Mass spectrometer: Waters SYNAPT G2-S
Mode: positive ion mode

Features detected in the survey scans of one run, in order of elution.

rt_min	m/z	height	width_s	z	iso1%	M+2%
0.16	102.014	3.5e2	29	-	-	-
0.45	201.956	3.1e2	17	-	-	-
0.58	144.992	3.3e3	17	-	-	-
0.72	110.071	3.2e3	21	-	-	-
0.72	129.066	2.9e3	29	-	-	-
0.72	157.061	2.1e3	12	-	-	-
0.72	111.055	1.7e3	16	-	-	-
0.78	152.009	4.3e3	12	-	-	-
0.78	128.071	3.8e3	29	-	-	-
0.78	125.071	3.6e3	16	-	-	-
0.78	154.050	3.6e3	17	-	-	-
0.78	231.097	3.6e3	20	-	-	-
0.78	158.093	2.4e3	29	-	-	-
0.78	273.108	2.2e3	29	-	-	-
0.78	188.128	1.6e3	12	-	-	-
0.87	199.082	3.4e3	13	-	-	-
0.92	383.028	3.2e3	12	-	-	-
0.92	152.032	2.0e3	20	-	-	-
0.92	186.076	9.2e2	37	-	-	-
1.00	245.150	3.9e3	25	1	21	-
1.00	201.955	3.8e3	20	-	-	-
1.00	231.144	2.2e3	29	-	-	-
1.00	187.107	1.7e3	21	-	-	-
1.00	184.108	1.5e3	28	-	-	-
1.00	385.127	1.3e3	21	-	-	-
1.00	228.031	6.3e2	16	-	-	-
1.06	248.149	3.9e3	20	-	-	-
1.06	204.086	3.8e3	28	-	-	-
1.06	173.056	3.8e3	16	-	-	-
1.06	139.003	3.5e3	25	-	-	-
1.06	212.053	3.2e3	25	-	-	-
1.06	230.186	3.1e3	25	-	-	-
1.06	553.161	2.6e3	25	1	31	-
1.06	158.129	2.4e3	29	-	-	-
1.06	238.093	2.2e3	25	-	-	-
1.06	251.102	1.8e3	16	-	-	-
1.06	224.066	1.7e3	15	-	-	-
1.06	162.057	1.6e3	25	-	-	-
1.06	142.065	1.6e3	16	-	-	-
1.06	149.006	1.5e3	20	-	-	-
1.06	227.103	1.5e3	25	-	-	-
1.06	145.061	1.5e3	13	-	-	-
1.06	204.009	1.5e3	20	-	-	-
1.06	331.011	9.1e2	23	-	-	-
1.06	569.133	8.5e2	24	-	-	-
1.06	287.099	7.2e2	36	-	-	-
1.06	157.013	6.9e2	20	-	-	-
1.06	267.132	6.3e2	15	-	-	-
1.06	134.027	4.5e2	36	-	-	-
1.14	248.035	4.3e3	20	1	14	-
1.14	327.078	3.5e3	12	-	-	-
1.14	101.060	3.1e3	12	-	-	-
1.14	303.069	3.1e3	28	-	-	-
1.14	229.064	3.0e3	20	-	-	-
1.14	204.063	2.7e3	15	-	-	-
1.14	213.123	2.5e3	23	-	-	-
1.14	220.119	2.3e3	20	-	-	-
1.14	143.034	2.3e3	28	-	-	-
1.14	531.180	2.2e3	20	-	-	-
1.14	227.048	2.1e3	25	-	-	-
1.14	112.022	1.7e3	24	-	-	-
1.14	227.139	1.7e3	28	-	-	-
1.14	306.002	1.7e3	25	-	-	-
1.14	272.057	1.6e3	23	-	-	-
1.14	190.032	1.5e3	15	-	-	-
1.14	121.011	1.2e3	20	-	-	-
1.14	167.016	1.2e3	20	-	-	-
1.14	269.059	1.1e3	20	-	-	-
1.14	243.160	7.4e2	36	-	-	-
1.14	219.079	7.1e2	28	-	-	-
1.14	242.078	6.3e2	15	-	-	-
1.14	190.051	5.3e2	16	-	-	-
1.20	247.108	4.1e3	20	-	-	-
1.20	112.051	3.8e3	20	-	-	-
1.20	158.081	3.2e3	16	-	-	-
1.20	175.108	3.0e3	28	-	-	-
1.20	129.103	2.9e3	16	-	-	-
1.20	288.119	2.2e3	16	-	-	-
1.20	349.138	1.9e3	16	-	-	-
1.20	172.061	1.9e3	16	-	-	-
1.20	350.123	1.4e3	16	-	-	-
1.20	230.080	1.4e3	25	-	-	-
1.20	185.066	1.4e3	12	-	-	-
1.20	195.111	1.3e3	16	-	-	-
1.20	168.029	1.1e3	20	-	-	-
1.20	191.035	9.6e2	23	-	-	-
1.20	208.064	8.5e2	24	-	-	-
1.20	205.096	6.7e2	16	-	-	-
1.20	184.075	5.3e2	23	-	-	-
1.26	365.173	4.3e3	12	-	-	-
1.26	389.131	4.2e3	16	-	-	-
1.26	121.065	3.4e3	15	-	-	-
1.26	255.073	3.2e3	20	-	-	-
1.26	261.082	2.4e3	20	-	-	-
1.26	229.097	1.6e3	16	-	-	-
1.26	354.129	1.5e3	25	-	-	-
1.26	308.084	1.2e3	20	-	-	-
1.26	331.128	1.0e3	16	-	-	-
1.26	229.032	9.5e2	28	-	-	-
1.26	342.077	5.5e2	20	-	-	-
1.26	189.007	4.5e2	28	-	-	-
1.34	184.097	4.0e3	16	-	-	-
1.34	217.017	3.7e3	16	-	-	-
1.34	325.052	1.9e3	36	-	-	-
1.34	136.931	1.9e3	36	-	-	-
1.34	230.139	1.8e3	16	-	-	-
1.34	169.134	1.1e3	20	-	-	-
1.34	353.083	1.1e3	20	-	-	-
1.34	251.136	1.1e3	33	-	-	-
1.34	211.107	1.1e3	16	-	-	-
1.39	185.092	2.6e3	16	-	-	-
1.39	104.071	2.6e3	16	-	-	-
1.39	195.077	2.1e3	16	-	-	-
1.39	149.023	2.1e3	32	-	-	-
1.39	143.002	1.6e3	16	-	-	-
1.39	267.077	1.3e3	16	-	-	-
1.39	284.074	1.2e3	28	-	-	-
1.39	186.056	8.5e2	48	-	-	-
1.39	169.049	7.4e2	25	-	-	-
1.39	182.044	7.2e2	28	-	-	-
1.39	206.043	4.2e2	16	-	-	-
1.47	148.040	3.6e3	16	-	-	-
1.47	198.088	2.1e3	12	-	-	-
1.47	321.082	1.0e3	23	-	-	-
1.53	158.060	3.2e3	16	-	-	-
1.53	341.047	2.8e3	25	-	-	-
1.53	322.038	1.9e3	13	-	-	-
1.53	381.016	1.8e3	16	-	-	-
1.53	300.052	1.4e3	25	-	-	-
1.53	113.964	6.6e2	36	-	-	-
1.61	265.085	3.6e3	32	-	-	-
1.61	372.066	3.4e3	20	-	-	-
1.61	122.025	2.5e3	28	-	-	-
1.61	125.024	2.5e3	24	-	-	-
1.61	152.032	2.4e3	24	-	-	-
1.61	212.103	2.0e3	25	-	-	-
1.61	379.085	2.0e3	33	-	-	-
1.61	265.004	1.0e3	15	-	-	-
1.61	259.074	9.3e2	37	-	-	-
1.61	133.051	6.4e2	36	-	-	-
1.67	368.058	4.1e3	12	-	-	-
1.67	109.052	3.7e3	25	-	-	-
1.67	176.071	2.9e3	32	-	-	-
1.73	272.124	4.4e3	20	-	-	-
1.73	288.144	4.0e3	16	-	-	-
1.73	209.092	3.4e3	16	-	-	-
1.73	156.065	2.5e3	12	-	-	-
1.73	388.037	1.3e3	20	-	-	-
1.81	311.123	4.4e3	28	-	-	-
1.81	375.223	2.7e3	24	-	-	-
1.81	366.176	2.5e3	29	-	-	-
1.81	182.117	1.7e3	21	-	-	-
1.87	150.055	4.3e3	41	-	-	-
1.87	267.133	3.5e3	22	-	-	-
1.87	194.081	3.4e3	33	-	-	-
1.87	159.029	2.9e3	41	-	-	-
1.87	124.076	2.8e3	17	-	-	-
1.87	223.108	2.7e3	29	-	-	-
1.87	111.044	2.3e3	24	-	-	-
1.87	316.150	2.3e3	13	-	-	-
1.87	234.079	2.2e3	37	-	-	-
1.87	178.087	2.1e3	29	-	-	-
1.87	138.091	1.3e3	33	-	-	-
1.87	141.055	1.2e3	36	-	-	-
1.95	110.072	4.5e3	21	-	-	-
1.95	381.079	4.0e3	17	-	-	-
1.95	127.039	3.9e3	33	-	-	-
1.95	283.127	3.8e3	22	-	-	-
1.95	237.075	3.6e3	17	-	-	-
1.95	126.092	3.1e3	22	-	-	-
1.95	156.102	2.9e3	24	-	-	-
1.95	145.064	2.8e3	51	-	-	-
1.95	193.070	2.7e3	25	-	-	-
1.95	212.091	2.5e3	33	-	-	-
1.95	139.039	2.5e3	24	-	-	-
1.95	164.071	2.4e3	29	-	-	-
1.95	186.021	1.9e3	22	-	-	-
1.95	238.106	1.6e3	33	-	-	-
1.95	196.061	1.6e3	12	-	-	-
1.95	150.091	1.4e3	22	-	-	-
1.95	148.062	1.1e3	33	-	-	-
2.01	159.092	3.5e3	49	-	-	-
2.01	117.057	2.6e3	21	-	-	-
2.01	279.094	2.2e3	91	-	-	-
2.01	164.039	1.8e3	25	-	-	-
2.01	341.121	9.8e2	21	-	-	-
2.09	327.140	3.9e3	12	-	-	-
2.09	173.130	3.5e3	29	-	-	-
2.09	119.049	3.3e3	21	-	-	-
2.09	154.086	3.2e3	37	-	-	-
2.09	227.139	2.7e3	21	-	-	-
2.09	241.119	2.5e3	21	-	-	-
2.09	218.082	1.7e3	29	-	-	-
2.09	138.056	1.2e3	41	-	-	-
2.15	197.092	3.8e3	21	-	-	-
2.15	290.196	3.7e3	33	-	-	-
2.15	325.126	3.2e3	34	-	-	-
2.15	387.162	2.7e3	24	-	-	-
2.15	439.157	2.5e3	25	-	-	-
2.15	403.156	2.2e3	37	-	-	-
